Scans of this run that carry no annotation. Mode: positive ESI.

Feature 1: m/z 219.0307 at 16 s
[119.0238, 1000] [147.0177, 936] [129.0080, 882] [101.0136, 760]
[143.0222, 391] [161.0345, 306] [149.0164, 246] [189.0051, 242]
[131.0232, 200] [170.9944, 185] [113.0119, 174] [84.0861, 173]
[149.0338, 170] [131.0046, 159] [144.0359, 147] [156.1073, 136]
[121.0227, 130] [155.0253, 127] [137.0342, 123] [173.0346, 122]
[130.0101, 116] [103.0118, 113]

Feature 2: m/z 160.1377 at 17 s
[160.1382, 1000] [133.0403, 448] [103.0299, 222] [121.0399, 216]
[85.0181, 192] [84.0492, 191] [115.0291, 191] [86.9991, 187]
[101.0644, 184] [60.0884, 183] [151.0477, 140] [105.0076, 123]
[156.9794, 121] [131.0226, 108] [138.9688, 99] [134.0412, 97]
[88.9958, 78] [102.0988, 78] [97.0165, 74] [107.0047, 72]
[122.0391, 72] [137.0342, 70]

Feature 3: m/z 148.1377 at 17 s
[148.1375, 1000] [84.0503, 941] [84.0864, 705] [86.9981, 464]
[105.0080, 456] [128.0236, 134] [68.9891, 124] [96.9938, 119]
[123.0172, 119] [102.0599, 118] [100.0300, 117] [110.0143, 92]
[119.0274, 77] [87.0480, 63] [118.0399, 58] [101.0137, 50]
[133.0395, 49] [146.1179, 49] [85.0907, 47] [85.0530, 39]
[106.0082, 37] [60.0869, 36]

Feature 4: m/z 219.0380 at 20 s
[147.0184, 1000] [119.0240, 978] [129.0074, 954] [101.0132, 816]
[162.9983, 455] [131.0230, 410] [143.0235, 345] [190.9932, 259]
[161.0349, 244] [137.0328, 237] [113.0138, 201] [159.0175, 178]
[126.9771, 164] [111.0078, 146] [144.9883, 136] [164.9949, 132]
[149.0334, 131] [148.0202, 128] [121.0217, 126] [164.0000, 119]
[172.9830, 118] [189.0050, 109]

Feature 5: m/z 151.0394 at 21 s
[86.9983, 1000] [105.0081, 977] [128.0242, 505] [68.9883, 322]
[123.0184, 313] [96.9937, 275] [110.0137, 241] [146.0339, 168]
[100.0293, 163] [87.9986, 123] [82.0189, 119] [107.0056, 118]
[106.0098, 113] [118.0398, 97] [88.9963, 77] [135.0343, 57]
[124.9991, 51] [129.0251, 51] [97.9949, 50] [110.0396, 43]
[125.0153, 38] [130.0214, 35]

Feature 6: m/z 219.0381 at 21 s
[147.0179, 1000] [119.0234, 843] [129.0079, 798] [101.0133, 735]
[162.9982, 435] [131.0234, 349] [190.9924, 292] [143.0237, 279]
[113.0132, 272] [161.0327, 248] [137.0343, 221] [144.9872, 189]
[164.9941, 188] [149.0325, 148] [126.9775, 135] [173.0347, 117]
[153.0154, 114] [148.0192, 103] [139.0289, 99] [172.9829, 95]
[159.0200, 94] [149.0175, 90]

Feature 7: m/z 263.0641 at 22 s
[190.9926, 1000] [122.0760, 492] [173.0331, 452] [218.9870, 390]
[147.0182, 361] [162.9984, 342] [172.9823, 341] [129.0077, 317]
[155.0243, 305] [119.0236, 274] [192.9907, 250] [161.0332, 224]
[144.0523, 212] [154.9717, 208] [145.0394, 202] [101.0131, 199]
[200.9782, 195] [191.9937, 189] [171.0191, 187] [143.0229, 178]
[131.0229, 154] [157.0403, 135]

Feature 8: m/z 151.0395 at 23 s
[105.0084, 1000] [86.9979, 857] [128.0239, 472] [123.0185, 299]
[68.9886, 295] [110.0136, 264] [96.9933, 239] [146.0340, 201]
[82.0192, 170] [100.0287, 145] [107.0058, 119] [118.0398, 112]
[87.9990, 108] [88.9963, 84] [106.0091, 83] [135.0342, 76]
[129.0260, 70] [110.0390, 67] [125.0178, 61] [124.0198, 47]
[70.9858, 45] [130.0198, 39]

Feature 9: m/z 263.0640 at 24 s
[190.9926, 1000] [122.0760, 634] [147.0184, 612] [173.0336, 606]
[155.0227, 562] [129.0087, 502] [101.0133, 405] [145.0396, 392]
[119.0241, 349] [161.0333, 340] [218.9879, 325] [144.0518, 269]
[171.0192, 256] [143.0243, 252] [162.9975, 246] [172.9838, 240]
[192.9901, 240] [127.0288, 211] [131.0230, 205] [113.0131, 198]
[167.0236, 189] [185.0322, 186]

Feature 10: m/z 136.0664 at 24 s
[119.0399, 1000] [136.0660, 496] [110.0395, 223] [92.0294, 177]
[94.0452, 150] [93.0489, 147] [121.0451, 132] [120.0423, 55]
[109.0578, 46] [82.0448, 43] [98.9799, 38] [67.0360, 31]
[77.0175, 31] [65.0195, 26]

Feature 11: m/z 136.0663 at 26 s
[119.0400, 1000] [136.0670, 353] [110.0401, 222] [93.0500, 170]
[92.0293, 157] [121.0450, 106] [94.0458, 98] [91.0595, 70]
[82.0449, 59] [120.0439, 47] [95.0655, 45] [109.0560, 45]
[65.0190, 38] [120.0253, 24] [66.0394, 24]

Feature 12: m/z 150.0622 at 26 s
[105.0083, 1000] [86.9981, 881] [128.0242, 636] [84.0497, 512]
[123.0182, 425] [110.0141, 243] [96.9945, 240] [68.9875, 224]
[100.0295, 210] [82.0206, 202] [135.0332, 199] [146.0347, 185]
[106.0092, 139] [110.0394, 135] [129.0256, 115] [118.0391, 90]
[148.1371, 87] [107.0052, 78] [83.0202, 67] [125.0203, 63]
[88.9978, 57] [119.0391, 54]

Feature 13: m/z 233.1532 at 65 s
[216.9438, 1000] [198.9340, 852] [74.0658, 332] [86.1020, 268]
[186.9379, 234] [158.9327, 196] [168.9286, 194] [158.0672, 174]
[84.0857, 149]

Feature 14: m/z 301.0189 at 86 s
[186.0934, 1000] [221.0614, 393] [185.0861, 330] [108.0725, 208]
[230.9324, 156] [248.9456, 130] [204.0332, 110] [266.9545, 98]
[276.0771, 85] [212.9226, 84] [222.0670, 79] [107.0648, 74]
[169.0713, 74] [206.0335, 70] [223.0546, 67] [187.0994, 62]
[146.0174, 60] [194.9118, 51] [170.0723, 47] [219.0491, 45]
[263.9096, 45] [200.0680, 44]

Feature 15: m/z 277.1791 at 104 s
[234.9550, 1000] [100.0812, 289] [252.9658, 186] [118.0911, 175]
[216.9452, 166] [198.9334, 145] [235.9551, 111] [136.0810, 62]
[236.9520, 59] [248.9448, 41] [213.9240, 37] [84.9655, 33]
[82.0693, 28] [218.9416, 26] [253.9648, 26] [254.9667, 24]
[119.0521, 23] [149.0209, 23] [158.9306, 23] [169.9389, 23]
[230.9319, 22] [70.0716, 21]

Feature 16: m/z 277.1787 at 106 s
[234.9554, 1000] [100.0805, 354] [118.0916, 239] [252.9657, 210]
[216.9441, 202] [198.9356, 116] [235.9548, 107] [236.9535, 80]
[149.0259, 45] [82.0719, 43] [253.9693, 38] [213.9263, 37]
[134.0634, 29] [152.9587, 29] [174.9896, 28] [134.9468, 28]
[218.9457, 28] [217.9432, 27] [277.1776, 26] [84.9658, 25]
[188.9794, 24] [212.9239, 23]

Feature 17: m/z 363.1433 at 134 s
[304.0956, 1000] [278.1167, 459] [260.1063, 352] [86.0408, 199]
[305.0958, 124] [232.1129, 98] [338.9166, 82] [279.1176, 72]
[150.0570, 58] [205.1021, 57] [233.0936, 55] [219.0810, 49]
[261.1083, 49] [113.0752, 48] [167.1062, 47] [176.0726, 47]
[231.0751, 40] [276.0985, 40] [111.0590, 39] [304.0228, 38]
[87.0511, 33] [258.0869, 33]

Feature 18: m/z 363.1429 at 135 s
[304.0955, 1000] [278.1160, 446] [260.1054, 390] [86.0403, 173]
[305.0984, 123] [261.1097, 98] [232.1112, 89] [279.1196, 85]
[113.0752, 64] [231.0812, 56] [150.0584, 54] [141.0687, 43]
[276.0991, 42] [337.2094, 42] [176.0776, 42] [306.1011, 41]
[219.0816, 40] [167.1123, 39] [233.0922, 38] [144.0889, 31]
[205.1022, 30] [121.1052, 28]

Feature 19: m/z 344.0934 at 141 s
[112.0555, 1000] [110.0757, 333] [147.0591, 313] [190.0644, 277]
[342.2043, 277] [285.1020, 210] [156.0818, 127] [296.1963, 116]
[132.0497, 90] [257.1073, 77] [150.0579, 68] [148.0618, 56]
[91.0597, 52] [130.0932, 47] [112.0229, 42] [131.0204, 42]

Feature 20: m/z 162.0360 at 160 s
[116.0544, 1000] [144.0494, 682] [134.0639, 400] [89.0441, 384]
[117.0599, 137] [107.0535, 128] [133.0556, 90] [145.0548, 87]
[146.0638, 61] [105.0495, 52] [106.0690, 44] [119.0242, 43]
[135.0673, 37] [91.0598, 35] [79.0603, 30] [90.0455, 29]
[143.0403, 26] [117.0395, 24] [148.0445, 24] [148.0112, 22]

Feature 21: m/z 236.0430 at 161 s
[162.0590, 1000] [144.0491, 234] [210.0477, 141] [116.0540, 134]
[220.0311, 129] [228.0581, 122] [202.0217, 110] [192.0365, 102]
[163.0626, 96] [134.0645, 95] [233.9877, 51] [148.0437, 46]
[164.0701, 46] [146.0638, 46] [200.0072, 45] [188.0745, 41]
[190.0203, 41] [218.0164, 40] [107.0550, 39] [174.0271, 37]
[147.0472, 35] [145.0550, 32]

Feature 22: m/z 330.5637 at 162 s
[162.0593, 1000] [282.0316, 350] [264.0209, 195] [238.0420, 135]
[256.0528, 116] [220.0320, 99] [163.0625, 98] [246.0105, 85]
[202.0211, 84] [210.0475, 74] [208.0642, 67] [254.0366, 60]
[192.0369, 50] [144.0485, 50] [190.0541, 48] [228.0577, 44]
[300.0421, 42] [134.0645, 39] [236.0279, 37] [283.0349, 36]
[174.0271, 26] [218.0164, 22]

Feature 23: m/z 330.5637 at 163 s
[162.0594, 1000] [282.0316, 348] [264.0212, 198] [238.0423, 131]
[256.0524, 120] [163.0624, 96] [220.0316, 94] [202.0212, 88]
[246.0104, 86] [210.0474, 74] [254.0367, 63] [190.0546, 53]
[208.0639, 52] [144.0492, 50] [192.0379, 48] [228.0582, 46]
[300.0418, 42] [283.0347, 37] [134.0647, 35] [236.0284, 34]
[174.0267, 25]

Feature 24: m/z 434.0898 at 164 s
[230.0460, 1000] [162.0594, 524] [282.0314, 290] [264.0211, 149]
[208.0642, 132] [190.0535, 96] [246.0110, 65] [163.0625, 57]
[231.0492, 56] [300.0420, 41] [283.0346, 33] [256.0525, 27]
[238.0419, 21]

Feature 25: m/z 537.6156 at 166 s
[162.0593, 1000] [453.0624, 735] [208.0641, 540] [282.0316, 451]
[190.0538, 337] [264.0213, 230] [471.0738, 213] [454.0657, 175]
[246.0110, 102] [163.0627, 91] [300.0416, 62] [209.0678, 62]
[283.0350, 53] [236.0433, 45] [472.0752, 43] [191.0569, 40]
[455.0669, 31] [265.0239, 29] [328.0367, 27]

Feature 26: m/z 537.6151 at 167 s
[162.0594, 1000] [453.0624, 683] [208.0638, 510] [282.0310, 424]
[190.0540, 288] [264.0211, 266] [454.0656, 180] [471.0715, 167]
[246.0113, 110] [300.0411, 85] [163.0623, 77] [209.0664, 76]
[411.0779, 59] [472.0785, 51] [283.0346, 50] [236.0422, 50]
[329.1601, 39] [265.0271, 35] [439.0725, 32] [191.0571, 28]
[328.0398, 28] [256.0521, 23]

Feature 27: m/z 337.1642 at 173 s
[234.1275, 1000] [235.1298, 130] [162.0591, 120] [282.0307, 81]
[264.0209, 67] [146.0647, 63] [206.1223, 51] [130.0686, 50]
[86.0404, 48] [120.0851, 48] [147.0583, 46] [84.0880, 45]
[164.0762, 43] [150.0610, 43] [122.0647, 39] [256.0523, 39]
[232.1107, 38] [156.0820, 35] [294.9189, 34] [186.0960, 33]
[205.0833, 32] [144.0850, 31]

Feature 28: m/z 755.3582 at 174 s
[299.1264, 1000] [317.1376, 750] [711.9583, 556] [535.2657, 455]
[517.2523, 286] [219.1379, 199] [300.1270, 174] [713.9536, 170]
[318.1390, 145] [221.0985, 129] [240.0915, 124] [275.1293, 124]
[281.1149, 123] [536.2724, 101] [181.0513, 94] [712.9613, 86]
[196.0995, 84] [195.0812, 68] [257.1148, 65] [518.2528, 62]
[180.0682, 59] [154.0876, 57]

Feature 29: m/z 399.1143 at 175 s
[110.0763, 1000] [156.0809, 765] [354.2047, 344] [244.0454, 273]
[216.0524, 183] [162.0617, 78] [355.2137, 75] [202.1098, 64]
[84.0865, 63] [111.0788, 59] [157.0839, 55] [202.0352, 50]
[282.0314, 44] [356.2238, 44] [217.0550, 43] [336.1930, 42]
[165.0583, 41] [150.0948, 40] [156.0556, 39] [307.1701, 38]
[245.0460, 38] [339.1956, 36]

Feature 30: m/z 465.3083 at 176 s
[465.3091, 1000] [100.0812, 511] [130.0912, 419] [171.1531, 376]
[237.1023, 190] [201.1637, 188] [349.2148, 142] [208.0737, 100]
[317.2544, 84] [162.0602, 80] [209.1086, 73] [115.0906, 71]
[299.2497, 69] [172.1576, 60] [220.1363, 55] [156.0793, 53]
[191.1003, 53] [350.2209, 53] [447.2939, 52] [107.0545, 48]
[250.1385, 46] [110.0739, 44]

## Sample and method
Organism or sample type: Mus musculus
MS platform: impact
Study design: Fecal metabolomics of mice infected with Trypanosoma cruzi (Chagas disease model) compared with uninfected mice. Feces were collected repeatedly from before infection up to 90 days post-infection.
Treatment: Trypanosoma cruzi infection (CL+Luc)
Time: day 35 post-infection
Material: feces
Method: LC-MS C18 positive ESI, maXis Impact
Extract: 50% methanol
Latitude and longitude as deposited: 32.84 N, 117.26 W
Health: Chagas disease (infected)
Infection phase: post
Tags: Chagas, fecal, Trypanosoma cruzi
